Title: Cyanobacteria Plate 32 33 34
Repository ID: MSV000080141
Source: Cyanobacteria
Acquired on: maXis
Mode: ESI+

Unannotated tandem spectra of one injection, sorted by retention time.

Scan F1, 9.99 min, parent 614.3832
614.383; 100
569.239; 32
459.106; 18
457.115; 28
428.752; 20
428.248; 17
372.189; 20
344.991; 33
337.023; 23
326.980; 16
321.008; 21
319.011; 28
316.126; 23
302.994; 16
301.000; 19
293.086; 19
291.090; 31
263.057; 22
249.039; 19
235.026; 15
149.024; 25
105.033; 20

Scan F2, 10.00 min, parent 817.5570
430.242; 17
429.330; 3
429.240; 100
428.283; 23
427.283; 85
426.274; 3
415.283; 5
414.271; 35
413.266; 84
393.302; 6
301.142; 22
189.018; 4

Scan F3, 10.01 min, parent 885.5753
885.564; 5
610.270; 5
609.270; 12
607.291; 4
592.261; 4
591.263; 7
559.224; 5
549.247; 6
497.301; 9
496.566; 5
496.305; 25
495.569; 16
495.298; 100
494.565; 61
493.205; 4
492.389; 5
414.270; 7
413.264; 35
301.141; 3
286.972; 5
270.953; 6
268.955; 5

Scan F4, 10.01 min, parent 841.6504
455.296; 6
454.497; 6
453.381; 7
452.378; 13
451.376; 53
414.267; 41
413.266; 100
301.140; 9

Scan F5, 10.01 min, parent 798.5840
413.268; 100
392.288; 5
391.285; 19
301.142; 10
167.034; 6
149.024; 30

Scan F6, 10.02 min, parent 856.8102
853.532; 4
468.543; 13
467.536; 24
466.534; 100
465.217; 4
414.268; 3
413.263; 6
301.139; 3
167.036; 4
149.021; 5

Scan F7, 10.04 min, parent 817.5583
432.181; 4
431.180; 11
430.243; 7
429.285; 6
429.239; 25
428.286; 26
427.283; 67
415.270; 5
414.269; 24
413.266; 100
301.143; 12
189.015; 3

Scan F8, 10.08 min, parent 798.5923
413.268; 100
393.295; 4
391.286; 10
301.141; 10
189.016; 3
167.034; 6
149.023; 29

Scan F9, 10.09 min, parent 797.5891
427.284; 3
414.270; 3
413.266; 28
393.296; 11
392.288; 15
391.285; 46
301.141; 4
279.159; 7
261.147; 5
167.035; 25
150.027; 6
149.024; 100

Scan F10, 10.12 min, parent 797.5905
413.266; 33
394.299; 3
393.296; 12
392.289; 20
391.285; 79
301.142; 4
279.158; 10
261.148; 4
189.016; 3
167.034; 16
150.026; 8
149.024; 100

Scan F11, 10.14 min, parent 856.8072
471.334; 8
469.334; 10
468.542; 13
468.383; 7
467.537; 60
466.535; 100
414.266; 8
413.266; 18

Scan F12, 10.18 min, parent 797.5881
795.485; 11
429.241; 4
428.285; 3
427.281; 7
415.267; 3
414.272; 5
413.267; 75
410.472; 4
409.275; 4
394.302; 5
393.298; 32
392.285; 23
391.284; 69
301.140; 10
280.165; 5
279.164; 6
261.148; 6
168.036; 4
167.034; 20
150.026; 15
149.024; 100
113.133; 5

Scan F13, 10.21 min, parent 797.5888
795.482; 17
794.528; 7
428.288; 6
427.280; 20
413.330; 7
413.265; 80
410.470; 8
407.327; 7
394.301; 12
393.298; 42
392.290; 22
391.285; 56
301.140; 12
167.034; 25
150.027; 14
149.023; 100
148.970; 7
145.102; 7

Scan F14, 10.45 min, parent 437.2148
437.213; 100
435.339; 28
315.153; 22

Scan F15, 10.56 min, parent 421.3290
421.330; 61
419.317; 5
390.365; 6
377.225; 6
294.177; 4
293.173; 6
275.169; 3
254.102; 4
167.037; 10
151.033; 3
150.025; 12
149.023; 100
127.148; 13

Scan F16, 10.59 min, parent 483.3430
481.549; 22
481.332; 9
480.550; 26
445.335; 5
443.297; 8
442.302; 39
441.297; 100
254.100; 8
206.040; 8
172.047; 3
171.003; 3

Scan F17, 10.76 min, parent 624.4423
624.443; 4
622.436; 70
622.036; 4
621.433; 100
495.293; 7

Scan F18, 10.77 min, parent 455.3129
455.313; 100
453.336; 8
414.274; 6
413.268; 9
413.192; 6
190.094; 8
189.090; 15
175.014; 36

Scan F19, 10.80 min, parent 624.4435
624.442; 4
622.436; 62
622.027; 4
621.433; 100
496.294; 4
495.295; 9

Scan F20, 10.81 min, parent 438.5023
438.503; 100
315.152; 5

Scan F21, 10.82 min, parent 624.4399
624.439; 4
622.435; 61
621.433; 100
495.286; 4

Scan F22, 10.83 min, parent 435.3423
435.347; 78
433.252; 33
149.022; 100

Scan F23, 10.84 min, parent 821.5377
821.538; 100
818.698; 4
549.489; 4
523.471; 4
421.337; 5

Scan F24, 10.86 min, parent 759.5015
759.499; 100
757.735; 6
757.487; 4
655.446; 7
447.300; 7
446.295; 21
445.292; 85
375.246; 5
363.205; 4
362.203; 12
361.199; 35
359.263; 7
349.199; 5
333.207; 5
305.170; 7
277.142; 7
263.125; 7
235.169; 6
195.066; 5
150.066; 5
135.041; 13
122.032; 5

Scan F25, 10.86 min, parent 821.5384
821.537; 100
695.404; 6
523.473; 3

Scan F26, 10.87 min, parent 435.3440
435.346; 90
433.311; 32
149.025; 100

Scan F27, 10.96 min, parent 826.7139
826.718; 9
824.547; 24
823.545; 49
822.540; 100
821.532; 5
621.435; 6
563.469; 5
552.509; 6
551.506; 5
548.470; 8
547.478; 6
535.438; 6
524.476; 5
523.469; 27
520.437; 11
519.441; 7
217.197; 5

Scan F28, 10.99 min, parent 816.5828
816.580; 100
695.394; 29
395.345; 43
394.346; 52
255.193; 55
183.104; 36

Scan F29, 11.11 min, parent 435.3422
435.338; 100
435.266; 60

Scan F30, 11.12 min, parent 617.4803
617.471; 87
615.444; 43
615.365; 51
614.577; 43
495.300; 51
473.309; 66
327.257; 100
101.062; 78
